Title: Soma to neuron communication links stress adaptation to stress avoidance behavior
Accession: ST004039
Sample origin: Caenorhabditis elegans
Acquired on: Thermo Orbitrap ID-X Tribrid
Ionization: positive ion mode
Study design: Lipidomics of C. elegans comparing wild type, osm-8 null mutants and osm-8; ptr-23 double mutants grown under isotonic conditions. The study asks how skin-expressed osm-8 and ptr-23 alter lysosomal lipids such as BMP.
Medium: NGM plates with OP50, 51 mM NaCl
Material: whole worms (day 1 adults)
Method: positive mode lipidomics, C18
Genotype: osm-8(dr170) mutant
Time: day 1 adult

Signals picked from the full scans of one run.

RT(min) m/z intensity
4.50 836.5434 5.9e5
4.50 488.3111 3.1e5
4.50 860.5431 2.3e5
4.50 766.5016 2.3e5
4.50 547.6150 1.2e5
4.50 831.0466 1.2e5
4.53 803.5630 2.2e5
4.53 606.4125 2.0e5
4.53 371.3057 1.6e5
4.53 471.2739 1.1e5
4.55 856.5692 3.7e5
4.55 740.4861 2.6e5
4.58 496.3398 6.4e5
4.58 490.3268 4.4e5
4.58 340.3574 3.8e5
4.58 784.5123 1.6e5
4.58 326.3054 1.4e5
4.58 787.5313 1.3e5
4.58 416.3370 1.1e5
4.58 512.3068 9.6e4
4.60 444.3684 6.8e5
4.60 818.5543 6.5e5
4.60 728.8144 5.6e5
4.60 1092.7183 4.7e5
4.60 676.9335 4.2e5
4.60 504.8269 4.2e5
4.60 842.5323 3.5e5
4.60 421.2923 3.4e5
4.60 547.1134 3.4e5
4.60 504.5761 2.9e5
4.60 1352.8601 2.7e5
4.60 546.8627 2.4e5
4.60 1354.8602 1.5e5
4.60 451.6247 1.4e5
4.60 325.1623 1.1e5
4.60 353.3050 1.1e5
4.60 754.5015 1.0e5
4.60 792.5177 1.0e5
4.63 672.4326 9.2e5
4.63 774.5279 2.6e5
4.63 814.8390 1.5e5
4.63 403.8621 1.1e5
4.63 444.4047 1.1e5
4.65 519.3710 9.3e5
4.65 561.4180 4.8e5
4.65 812.5436 4.8e5
4.65 385.2373 4.1e5
4.65 532.3663 3.3e5
4.65 367.2268 3.1e5
4.65 491.3402 2.7e5
4.65 528.4046 2.4e5
4.65 486.3577 2.3e5
4.65 496.2950 2.0e5
4.65 742.5023 1.9e5
4.65 575.4338 1.7e5
4.65 458.3266 1.4e5
4.65 1222.7576 1.3e5
4.68 930.4254 3.7e5
4.68 614.3881 1.5e5
4.71 852.5381 5.8e5
4.71 802.5592 5.3e5
4.71 885.3670 5.0e5
4.71 628.1949 1.8e5
4.71 886.5789 1.4e5
4.73 775.5314 1.5e5
4.76 526.4462 1.8e5
4.76 756.5170 1.4e5
4.76 847.5468 1.2e5
4.76 440.4462 1.2e5
4.78 673.1010 6.7e5
4.78 818.5327 5.0e5
4.78 673.4356 3.2e5
4.78 457.2867 3.0e5
4.78 635.4103 2.1e5
4.78 404.0629 1.8e5
4.78 846.8763 1.7e5
4.78 822.5652 1.2e5
4.78 720.7803 1.0e5
4.81 616.0499 1.0e6
4.81 780.5171 3.1e5
4.81 462.2893 1.9e5
4.81 758.7912 1.8e5
4.81 806.5538 1.1e5
4.81 887.5817 1.0e5
4.83 816.5749 6.2e5
4.83 676.9334 4.8e5
4.83 708.9531 4.8e5
4.83 798.5280 4.7e5
4.83 1352.8599 3.7e5
4.83 323.1464 2.5e5
4.83 1137.1811 2.3e5
4.83 369.1883 2.3e5
4.83 450.2697 2.3e5
4.83 840.5155 1.7e5
4.83 382.2435 1.3e5
4.83 308.2067 1.3e5
4.83 762.5282 1.2e5
4.83 420.2228 1.1e5
4.83 316.2482 1.1e5
4.83 504.2803 1.0e5
4.83 276.1441 1.0e5
4.83 502.3008 1.0e5
4.83 536.3063 9.7e4
4.86 392.2278 4.8e5
4.86 385.1833 3.4e5
4.86 339.1413 2.8e5
4.86 295.1151 2.7e5
4.86 353.1570 2.5e5
4.86 425.2145 2.4e5
4.86 357.1520 2.3e5
4.86 399.1989 2.3e5
4.86 381.1883 2.1e5
4.86 327.1414 2.1e5
4.86 383.1676 2.1e5
4.86 297.1306 2.0e5
4.86 343.1730 2.0e5
4.86 367.1726 1.9e5
4.86 431.1886 1.8e5
4.86 309.1308 1.7e5
4.86 499.2513 1.7e5
4.86 483.2560 1.6e5
4.86 337.1621 1.6e5
4.86 471.2201 1.6e5
4.86 325.1621 1.5e5
4.86 410.2384 1.5e5
4.86 1088.1767 1.3e5
4.86 491.2958 1.3e5
4.86 478.2645 1.3e5
4.86 515.2463 1.3e5
4.86 315.1803 1.3e5
4.86 419.2387 1.2e5
4.86 427.1937 1.2e5
4.86 453.2095 1.2e5
4.86 489.2308 1.1e5
4.86 497.2722 1.1e5
4.86 403.2439 1.1e5
4.86 513.2669 1.1e5
4.86 441.2464 1.1e5
4.86 343.2115 1.1e5
4.86 1171.7469 1.0e5
4.86 281.0995 1.0e5
4.86 477.2800 1.0e5
4.86 426.2334 9.7e4
4.88 1183.7125 8.1e5
4.88 832.5698 8.0e5
4.88 592.3596 7.3e5
4.88 449.3375 3.3e5
4.88 341.1569 3.1e5
4.88 397.1832 3.1e5
4.88 329.1570 3.0e5
4.88 810.5276 2.8e5
4.88 345.1519 2.8e5
4.88 441.2094 2.4e5
4.88 311.1463 2.2e5
4.88 455.2252 2.2e5
4.88 454.2646 2.1e5
4.88 283.1150 2.1e5
4.88 803.5425 2.0e5
4.88 415.1937 1.9e5
4.88 443.2251 1.8e5
4.88 401.1782 1.8e5
4.88 459.2199 1.7e5
4.88 419.1887 1.6e5
4.88 403.1938 1.6e5
4.88 466.2646 1.6e5
4.88 355.1729 1.6e5
4.88 411.1988 1.6e5
4.88 387.1991 1.6e5
4.88 260.1492 1.5e5
4.88 369.1519 1.5e5
4.88 442.2646 1.4e5
4.88 292.1755 1.4e5
4.88 439.2300 1.4e5
4.88 429.2398 1.4e5
4.88 439.1940 1.4e5
4.88 313.1630 1.3e5
4.88 510.2908 1.3e5
4.88 437.2867 1.2e5
4.88 427.2301 1.2e5
4.88 276.1805 1.2e5
4.88 461.2857 1.2e5
4.88 467.2602 1.1e5
4.88 401.2157 1.1e5
4.88 423.1988 1.1e5
4.88 345.1908 1.1e5
4.88 377.2363 1.1e5
4.88 409.2193 1.0e5
4.88 457.2044 1.0e5
4.88 437.2144 1.0e5
4.88 372.3108 1.0e5
4.88 371.1677 9.9e4
4.88 417.2595 9.8e4
4.88 367.2100 9.8e4
4.88 501.2671 9.7e4
4.91 521.2906 9.8e5
4.91 404.2278 2.4e5
4.91 485.3140 2.3e5
4.91 1087.6757 2.2e5
4.91 781.8348 1.6e5
4.91 346.1860 1.5e5
